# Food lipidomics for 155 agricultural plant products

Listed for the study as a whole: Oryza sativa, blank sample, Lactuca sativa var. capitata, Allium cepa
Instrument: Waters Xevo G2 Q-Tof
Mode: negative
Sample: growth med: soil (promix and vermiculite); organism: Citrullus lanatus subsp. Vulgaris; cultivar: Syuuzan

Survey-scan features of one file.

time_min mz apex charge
10.35 139.0081 2.3e2 -
10.35 320.7239 3.8e2 -
10.35 142.8841 2.6e2 -
10.36 197.8098 5.8e2 -
10.36 696.4622 2.3e2 -
10.37 299.2034 6.1e2 -
10.37 697.4763 2.9e2 -
10.37 734.4600 2.3e2 -
10.38 754.4273 2.0e2 -
10.39 134.0362 2.3e2 -
10.39 137.0098 2.2e2 -
10.39 693.4422 3.9e2 -
10.40 696.4780 2.2e2 -
10.40 136.0511 2.1e2 -
10.41 324.7120 2.4e2 -
10.42 754.4426 2.1e2 -
10.42 299.2012 6.9e2 -
10.42 173.1186 2.2e2 -
10.43 937.5362 5.1e2 -
10.43 672.4783 2.6e2 -
10.43 122.0370 1.9e2 -
10.43 148.0513 2.6e2 -
10.44 697.4867 4.0e2 -
10.44 123.0559 3.1e2 -
10.44 734.4542 2.1e2 -
10.44 221.8432 3.7e2 -
10.44 670.4586 3.6e2 -
10.45 144.8832 4.7e2 -
10.45 951.5216 2.9e2 -
10.45 107.0279 2.3e2 -
10.45 199.8008 4.7e2 -
10.45 219.8437 4.2e2 -
10.46 322.7126 3.8e2 -
10.46 197.8082 5.6e2 -
10.46 672.4643 5.2e2 -
10.46 322.7181 5.1e2 -
10.47 952.5115 3.2e2 -
10.47 136.0531 2.4e2 -
10.47 732.4435 2.2e2 -
10.48 485.2838 2.7e2 -
